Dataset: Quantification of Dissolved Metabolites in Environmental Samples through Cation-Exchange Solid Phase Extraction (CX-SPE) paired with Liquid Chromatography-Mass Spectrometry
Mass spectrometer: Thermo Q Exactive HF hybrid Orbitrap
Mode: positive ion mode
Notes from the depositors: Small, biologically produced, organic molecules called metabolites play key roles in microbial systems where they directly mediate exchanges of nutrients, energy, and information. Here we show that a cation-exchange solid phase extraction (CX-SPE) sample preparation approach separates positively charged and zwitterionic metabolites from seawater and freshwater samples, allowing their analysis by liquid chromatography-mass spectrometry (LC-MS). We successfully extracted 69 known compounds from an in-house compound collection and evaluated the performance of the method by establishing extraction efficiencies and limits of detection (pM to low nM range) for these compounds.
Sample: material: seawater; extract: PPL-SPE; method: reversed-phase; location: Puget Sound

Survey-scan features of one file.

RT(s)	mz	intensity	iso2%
55	232.118	3.2e5	-
55	259.129	3.2e5	-
55	269.114	3.0e5	-
55	188.092	3.0e5	-
55	126.055	2.9e5	-
55	243.098	2.9e5	-
55	199.108	2.8e5	-
55	186.113	2.7e5	-
55	245.114	2.7e5	-
55	215.103	2.7e5	-
55	200.128	2.6e5	-
55	258.145	2.6e5	-
55	286.140	2.6e5	-
55	276.108	2.6e5	-
55	224.092	2.5e5	-
55	287.124	2.5e5	-
55	242.114	2.5e5	-
55	223.108	2.5e5	-
55	246.145	2.5e5	-
55	284.124	2.4e5	-
55	187.108	2.4e5	-
55	255.098	2.3e5	-
55	201.124	2.3e5	-
55	258.134	2.2e5	-
55	215.139	2.2e5	-
55	238.108	2.2e5	-
55	298.140	2.2e5	-
55	157.097	2.2e5	-
55	283.093	2.1e5	-
55	246.134	2.1e5	-
55	216.123	2.1e5	-
55	260.113	2.1e5	-
55	256.129	2.1e5	-
55	270.134	2.1e5	-
55	112.076	2.1e5	-
55	294.119	2.1e5	-
55	272.124	2.0e5	-
55	316.151	2.0e5	-
55	186.076	2.0e5	-
55	188.128	2.0e5	-
55	228.123	2.0e5	-
55	174.076	1.9e5	-
55	212.128	1.9e5	-
55	236.092	1.9e5	-
55	231.134	1.9e5	-
55	346.161	1.8e5	-
55	245.150	1.8e5	-
55	266.103	1.8e5	-
55	270.109	1.8e5	-
55	289.140	1.8e5	-
55	181.134	1.8e5	-
55	312.119	1.7e5	-
55	165.102	1.7e5	-
55	342.130	1.7e5	-
55	229.155	1.7e5	-
55	230.102	1.7e5	-
55	262.129	1.7e5	-
55	272.113	1.7e5	-
55	288.119	1.6e5	-
55	230.114	1.6e5	-
55	159.113	1.6e5	-
55	97.077	1.6e5	-
55	314.135	1.6e5	-
55	303.119	1.6e5	-
55	231.098	1.6e5	-
55	185.129	1.5e5	-
55	300.119	1.5e5	-
55	300.144	1.5e5	-
55	303.155	1.5e5	-
55	183.077	1.5e5	-
55	139.087	1.5e5	-
55	285.145	1.4e5	-
55	240.134	1.4e5	-
55	182.118	1.4e5	-
55	300.156	1.4e5	-
55	254.114	1.4e5	-
55	232.082	1.4e5	-
55	214.144	1.4e5	-
55	302.135	1.4e5	-
55	214.118	1.4e5	-
55	268.129	1.3e5	-
55	286.104	1.3e5	-
55	330.130	1.3e5	-
55	298.104	1.3e5	-
55	284.149	1.3e5	-
55	338.135	1.3e5	-
55	212.103	1.2e5	-
55	126.066	1.2e5	-
55	229.082	1.2e5	-
55	259.093	1.2e5	-
55	183.113	1.2e5	-
55	399.104	1.2e5	-
55	315.130	1.1e5	-
55	312.145	1.1e5	-
55	288.144	1.1e5	-
55	184.097	1.1e5	-
55	240.087	1.1e5	-
55	333.177	1.1e5	-
55	212.092	1.1e5	-
55	316.140	1.1e5	-
